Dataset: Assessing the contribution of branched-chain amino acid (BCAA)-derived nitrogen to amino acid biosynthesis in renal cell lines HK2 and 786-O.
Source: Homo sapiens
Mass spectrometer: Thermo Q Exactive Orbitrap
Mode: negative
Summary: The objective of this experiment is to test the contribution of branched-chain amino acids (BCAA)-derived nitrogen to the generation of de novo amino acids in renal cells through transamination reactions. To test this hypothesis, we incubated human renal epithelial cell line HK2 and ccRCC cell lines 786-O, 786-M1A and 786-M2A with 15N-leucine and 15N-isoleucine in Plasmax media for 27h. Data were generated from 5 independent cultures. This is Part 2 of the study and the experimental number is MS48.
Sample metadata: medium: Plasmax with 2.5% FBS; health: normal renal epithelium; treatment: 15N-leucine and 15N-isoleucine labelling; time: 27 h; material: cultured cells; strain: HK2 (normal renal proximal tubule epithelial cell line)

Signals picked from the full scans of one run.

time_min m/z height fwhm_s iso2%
13.56 194.900 1.3e5 8 -
13.56 191.038 1.0e5 11 -
13.56 184.954 9.4e4 16 -
13.56 372.970 8.8e4 24 -
13.56 194.026 7.3e4 24 -
13.56 191.051 6.4e4 6 -
13.58 191.010 5.0e5 21 -
13.58 135.081 1.3e5 276 -
13.58 604.068 1.3e5 13 -
13.58 478.827 6.6e4 35 -
13.58 273.941 5.4e4 20 -
13.60 118.951 3.8e5 18 -
13.60 191.026 3.3e5 26 -
13.60 96.977 2.2e5 9 -
13.60 191.031 1.8e5 18 -
13.60 205.034 1.5e5 11 -
13.60 191.033 1.2e5 26 -
13.60 190.945 7.5e4 16 -
13.60 190.984 7.0e4 5 -
13.62 85.029 2.2e5 13 -
13.62 155.107 7.7e4 9 -
13.64 84.009 6.5e5 10 -
13.64 87.008 2.6e5 42 -
13.64 76.970 2.0e5 11 -
13.64 290.944 1.1e5 18 -
13.67 294.992 2.3e5 30 -
13.67 80.916 1.8e5 13 -
13.67 125.900 1.7e5 13 -
13.67 171.066 1.5e5 307 -
13.71 76.970 1.6e5 6 -
13.71 78.919 1.5e5 39 -
13.71 191.004 1.0e5 24 -
13.71 190.997 7.5e4 15 -
13.73 191.043 1.3e5 10 -
13.73 402.832 7.7e4 10 -
13.73 117.055 7.4e4 262 -
13.73 180.841 6.2e4 14 -
13.75 105.936 5.5e5 11 -
13.75 304.078 1.3e5 10 -
13.75 190.947 5.7e4 11 -
13.77 129.019 3.6e5 5 -
13.77 94.993 2.0e5 16 -
13.77 80.965 1.7e5 225 -
13.79 190.991 2.6e5 11 -
13.79 147.029 2.5e5 28 -
13.79 166.022 5.3e4 86 -
13.81 84.009 6.6e5 32 -
13.81 76.970 2.1e5 13 -
13.81 154.998 9.4e4 16 -
13.81 293.996 7.2e4 10 -
13.81 264.160 5.4e4 8 -
13.83 123.902 6.0e5 20 -
13.83 129.092 4.5e5 21 -
13.83 88.040 2.5e5 22 -
13.83 125.899 2.1e5 20 -
13.83 191.044 2.0e5 13 -
13.83 190.995 1.3e5 10 -
13.83 151.039 1.3e5 273 -
13.83 219.163 8.0e4 9 -
13.83 191.039 7.9e4 8 -
13.85 191.012 4.4e5 8 -
13.85 209.008 5.4e4 15 -
13.88 121.029 7.9e5 82 -
13.88 248.022 4.3e5 13 -
13.88 422.086 3.9e5 10 -
13.88 107.934 3.4e5 98 -
13.88 96.977 2.2e5 20 -
13.88 204.033 2.1e5 13 -
13.88 94.982 7.9e4 9 -
13.88 126.056 6.4e4 14 -
13.88 500.808 5.7e4 29 -
13.90 293.175 3.5e5 248 -
13.90 158.943 2.0e5 119 -
13.90 483.958 2.0e5 34 -
13.90 99.925 1.2e5 35 -
13.90 135.056 9.6e4 19 -
13.90 131.034 6.9e4 22 -
13.92 143.915 2.5e5 71 -
13.92 80.916 1.9e5 10 -
13.92 125.900 1.8e5 23 -
13.92 251.961 1.0e5 31 -
13.92 161.045 7.8e4 29 -
13.94 504.928 2.1e5 38 -
13.94 442.016 8.7e4 38 -
13.94 113.024 5.5e4 16 -
13.96 138.019 6.2e5 20 -
13.96 260.891 1.3e5 105 -
13.96 132.030 6.2e4 32 -
13.98 178.843 5.4e4 18 -
14.00 94.993 2.2e5 14 -
14.00 78.919 1.8e5 13 -
14.02 105.936 6.8e5 23 -
14.02 402.994 1.2e5 33 -
14.02 96.973 6.9e4 5 -
14.02 159.066 6.1e4 220 -
14.02 140.071 5.7e4 41 -
14.04 579.025 5.2e5 11 9
14.04 96.960 2.8e5 18 -
14.04 277.144 5.4e4 18 -
14.06 95.980 2.8e5 32 -
14.06 85.029 1.8e5 13 -
14.06 332.859 9.4e4 39 -
14.09 350.859 2.4e5 58 -
14.09 94.993 2.2e5 5 -
14.09 96.977 2.1e5 10 -
14.09 219.163 8.3e4 82 -
14.09 505.928 7.2e4 27 -
14.09 268.739 6.2e4 68 -
14.11 239.139 4.2e5 256 -
14.11 254.881 2.4e5 55 -
14.11 252.883 2.1e5 76 -
14.11 330.860 9.7e4 33 -
14.13 107.934 3.5e5 38 -
14.13 78.919 2.0e5 14 -
14.13 192.919 1.3e5 234 -
14.15 78.959 6.4e5 14 -
14.15 99.925 1.3e5 30 -
14.15 300.884 9.8e4 79 -
14.17 94.993 2.5e5 5 -
14.17 98.024 2.3e5 5 -
14.17 294.867 6.9e4 87 -
14.19 138.019 5.0e5 10 -
14.19 94.029 6.8e4 210 -
14.19 351.859 6.3e4 57 -
14.19 244.170 6.1e4 10 -
14.22 313.930 3.1e5 60 -
14.22 274.880 1.4e5 79 -
14.22 314.930 5.9e4 48 -
14.24 88.040 2.3e5 48 -
14.24 98.966 1.3e5 315 -
14.26 102.056 2.4e5 18 -
14.26 98.024 2.2e5 5 -
14.28 76.970 2.2e5 14 -
14.28 219.185 6.3e4 9 -
14.32 198.953 7.9e4 227 -
14.34 131.082 1.2e5 20 -
14.37 96.960 1.7e5 20 -
14.37 125.900 1.6e5 9 -
14.39 132.923 9.0e4 200 -
14.41 98.024 2.4e5 93 -
14.43 481.976 3.2e5 47 -
14.43 251.469 6.5e4 22 -
14.45 117.928 2.9e5 36 -
14.45 96.977 2.1e5 12 -
14.45 125.899 1.2e5 17 -
14.45 219.166 7.6e4 14 -
14.50 238.127 1.2e5 238 -
14.50 134.894 6.5e4 87 -
14.54 85.029 1.5e5 152 -
14.54 316.849 5.4e4 57 -
14.58 117.928 3.0e5 6 -
14.58 76.970 2.1e5 32 -
14.58 125.900 1.4e5 21 -
14.60 114.056 1.9e5 21 -
14.60 99.925 1.2e5 9 -
14.63 94.993 3.3e5 13 -
14.65 95.980 3.0e5 18 -
14.65 102.056 2.3e5 13 -
14.65 78.919 2.2e5 25 -
14.65 142.917 1.9e5 227 -
14.65 209.008 1.7e5 16 -
14.65 110.024 1.1e5 6 -
14.67 84.009 6.6e5 38 -
14.67 192.911 4.5e5 104 -
14.67 196.903 3.3e5 115 -
14.67 303.047 2.1e5 12 -
14.67 338.988 1.8e5 101 -
14.67 364.025 5.4e4 9 -
14.69 273.882 3.5e5 85 -
14.69 80.917 2.6e5 55 -
14.69 342.043 2.3e5 12 -
14.69 240.050 1.9e5 9 -
14.69 159.527 1.6e5 10 -
14.69 270.888 1.1e5 60 -
14.71 235.953 4.0e5 100 -
14.71 216.050 1.5e5 12 -
14.73 140.919 1.8e5 148 -
14.73 196.909 1.2e5 72 -
14.76 138.019 5.6e5 17 -
14.76 114.934 1.5e5 186 -
14.76 219.185 7.8e4 7 -
14.76 149.060 7.2e4 169 -
14.76 88.048 6.6e4 243 -
14.76 256.235 6.2e4 190 -
14.78 117.928 3.3e5 13 -
14.78 102.056 2.4e5 26 -
14.78 96.977 1.9e5 6 -
14.78 96.960 1.6e5 11 -
14.78 118.926 9.2e4 119 -
14.78 176.894 5.5e4 50 -
14.82 134.047 1.5e5 261 -
14.82 382.820 5.7e4 27 -
14.84 138.019 5.6e5 20 -
14.84 154.947 4.2e5 55 -
14.84 99.925 1.3e5 14 -
14.87 95.980 3.1e5 32 -
14.87 107.934 3.0e5 21 -
14.87 143.915 2.2e5 54 -
14.89 144.975 4.1e5 7 -
14.89 219.166 7.9e4 12 -
14.91 89.024 2.0e5 20 -
14.93 105.936 6.4e5 9 -
14.93 194.914 5.6e4 13 -
14.96 94.993 3.7e5 9 -
14.96 96.977 2.1e5 21 -
14.96 219.185 7.8e4 15 -
15.00 125.900 1.5e5 17 -
15.02 121.029 6.9e5 12 -
15.02 78.959 3.3e5 5 -
15.02 485.197 6.7e4 19 -
15.05 88.040 1.9e5 55 -
15.05 521.982 1.4e5 78 -
15.05 117.019 1.4e5 18 -
15.05 252.485 1.2e5 8 -
15.05 258.890 9.8e4 151 -
15.07 219.184 6.7e4 37 -
15.11 107.934 2.6e5 5 -
15.11 78.919 1.8e5 9 -
15.11 233.923 5.8e4 126 -
15.13 121.029 7.0e5 6 -
15.13 78.959 3.3e5 6 -
15.13 115.920 8.1e4 195 -
15.13 294.178 6.4e4 194 -
15.15 146.965 5.3e5 32 -
15.15 114.056 1.9e5 147 -
15.18 164.035 1.9e5 209 -
15.20 232.924 3.8e5 158 -
15.24 95.980 3.2e5 8 -
15.24 107.934 3.1e5 16 -
15.24 155.946 5.8e4 150 -
15.24 230.075 5.4e4 17 -
15.26 105.936 6.2e5 19 -
15.26 154.947 5.0e5 135 -
15.26 173.957 2.8e5 181 -
15.26 281.150 1.2e5 214 -
15.26 120.045 6.0e4 212 -
15.26 188.092 5.6e4 206 -
15.29 102.056 2.4e5 50 -
15.31 84.009 5.5e5 9 -
15.33 121.029 6.9e5 12 -
15.33 80.917 2.1e5 23 -
15.33 125.900 1.6e5 34 -
15.33 170.082 6.2e4 128 -
15.35 78.959 3.2e5 46 -
15.35 96.977 2.4e5 42 -
15.37 118.918 1.2e5 105 -
15.40 219.185 7.4e4 30 -
15.42 99.925 1.2e5 22 -
15.44 84.009 6.4e5 70 -
15.44 117.019 1.4e5 124 -
15.46 96.960 1.3e5 143 -
15.46 280.872 1.0e5 158 -
15.48 174.954 1.8e5 181 -
15.50 78.919 1.8e5 26 -
15.55 121.029 6.7e5 23 -
15.55 94.993 4.8e5 8 -
15.59 107.934 3.6e5 14 -
15.59 76.970 2.3e5 42 -
15.59 129.055 1.7e5 83 -
15.59 346.844 9.6e4 160 -
15.61 138.019 5.9e5 43 -
15.64 94.993 4.6e5 5 -
15.64 143.915 1.8e5 18 -
15.66 117.928 2.5e5 105 -
15.66 89.024 2.0e5 16 -
15.68 125.900 1.6e5 22 -
15.68 173.104 7.8e4 14 -
15.70 94.993 4.9e5 5 -
15.72 89.024 1.8e5 9 -
15.74 76.970 2.1e5 22 -
15.76 95.980 3.0e5 10 -
15.76 80.917 2.2e5 7 -
15.79 125.900 1.4e5 9 -
15.81 146.965 6.9e5 35 -
15.83 121.029 6.6e5 34 -
15.85 80.916 2.3e5 8 -
15.88 94.993 5.4e5 12 -
15.90 95.980 3.1e5 17 -
15.90 78.919 1.8e5 9 -
15.92 96.977 2.0e5 8 -
15.92 88.040 1.8e5 92 -
15.92 125.899 1.5e5 9 -
15.92 137.035 5.7e4 210 -
15.94 138.019 5.4e5 13 -
15.96 94.993 5.9e5 5 -
15.96 107.934 3.5e5 9 -
15.98 105.936 7.1e5 20 -
15.98 80.916 2.2e5 16 -
15.98 143.915 1.9e5 71 -
15.98 194.868 1.5e5 283 -
15.98 219.185 7.4e4 13 -
16.00 157.123 8.6e5 11 -
16.03 78.919 2.0e5 8 -
16.03 89.024 2.0e5 22 -
16.05 102.056 2.4e5 83 -
16.05 99.925 1.1e5 97 -
16.09 78.959 2.1e5 18 -
16.11 94.993 5.8e5 9 -
16.11 78.919 1.6e5 9 -
16.14 95.980 3.3e5 10 -
16.16 101.024 1.7e5 103 -
16.16 219.185 7.1e4 21 -
16.20 105.936 7.1e5 8 -
16.20 140.919 1.5e5 76 -
16.22 115.003 9.6e4 62 -
16.24 78.919 1.8e5 5 -
16.24 219.166 5.7e4 8 -
16.27 80.916 2.3e5 12 -
16.27 103.999 1.7e5 70 -
16.29 146.965 7.3e5 9 -
16.29 138.019 5.4e5 21 -
16.31 89.024 1.9e5 18 -
16.33 107.934 3.6e5 8 -
16.33 95.980 3.2e5 10 -
16.35 94.993 6.3e5 10 -
16.35 96.977 1.9e5 12 -
16.40 93.001 1.4e5 303 -
16.42 105.936 8.0e5 16 -
16.42 123.902 5.4e5 12 -
16.42 80.916 2.3e5 8 -
16.42 125.900 1.9e5 30 -
16.42 91.040 7.7e4 215 -
16.44 78.919 1.8e5 13 -
16.46 138.019 5.5e5 15 -
16.46 219.185 7.6e4 19 -
16.48 94.993 6.8e5 7 -
16.48 156.942 6.5e5 132 -
16.48 144.975 6.0e5 95 -
16.48 76.970 2.1e5 44 -
16.48 78.959 1.8e5 19 -
16.48 169.098 1.2e5 213 -
16.50 84.009 5.4e5 4 -
16.50 126.905 8.7e4 229 -
16.55 125.900 1.6e5 6 -
16.57 80.916 2.2e5 5 -
16.61 219.185 7.0e4 13 -
16.63 105.936 7.0e5 14 -
16.63 123.902 4.9e5 9 -
16.63 125.900 1.7e5 15 -
16.67 94.964 9.3e4 159 -
16.69 78.919 1.8e5 13 -
16.72 78.959 1.7e5 41 -
16.72 115.003 9.3e4 32 -
16.74 94.993 7.3e5 15 -
16.74 144.975 6.5e5 17 -
16.74 138.019 5.5e5 17 -
16.74 84.009 5.1e5 8 -
16.74 107.934 3.2e5 23 -
16.76 121.029 6.4e5 22 -
16.76 80.916 2.1e5 14 -
16.78 256.890 6.6e4 135 -
16.80 80.011 2.1e5 24 -
16.82 84.009 5.9e5 10 -
16.82 96.984 6.5e4 213 -
16.85 125.900 1.8e5 12 -
16.93 76.970 1.9e5 17 -
16.93 172.969 8.9e4 131 -
16.97 144.975 8.5e5 15 -
16.97 94.993 7.7e5 13 -
16.97 105.936 7.4e5 23 -
17.00 95.980 2.8e5 24 -
17.04 84.009 5.5e5 10 -
17.04 122.967 2.9e5 40 -
17.06 341.868 5.5e4 35 -
17.08 107.934 3.5e5 5 -
17.08 125.900 1.9e5 15 -
17.10 219.185 6.8e4 13 -
17.13 146.965 7.4e5 18 -
17.13 120.972 1.6e5 97 -
17.15 134.961 1.8e5 212 -
17.19 105.936 7.2e5 9 -
17.19 96.977 2.0e5 38 -
17.21 94.993 8.3e5 14 -
17.21 166.957 7.7e5 9 -
17.21 76.970 1.9e5 17 -
17.21 118.009 7.9e4 103 -
17.21 219.185 6.4e4 6 -
17.23 121.029 6.6e5 41 -
17.23 101.024 1.5e5 11 -
17.23 160.949 6.2e4 58 -
17.23 447.832 5.9e4 8 -
17.25 123.902 6.6e5 37 -
17.25 167.851 3.2e5 156 -
17.25 556.804 8.0e4 6 -
17.27 169.849 4.4e5 156 -
17.27 101.980 2.7e5 30 -
17.27 125.900 1.9e5 9 -
17.27 140.965 1.7e5 15 -
17.27 171.847 1.5e5 117 -
17.27 127.897 1.0e5 118 -
17.27 180.951 7.4e4 11 -
17.27 662.769 6.5e4 5 -
17.30 89.024 2.0e5 26 -
17.30 134.985 1.3e5 9 -
17.30 200.932 6.5e4 11 -
17.32 107.934 4.6e5 19 -
17.32 200.957 2.2e5 11 -
17.32 118.951 2.1e5 14 -
17.32 85.029 1.5e5 48 -
17.34 158.943 3.7e5 11 -
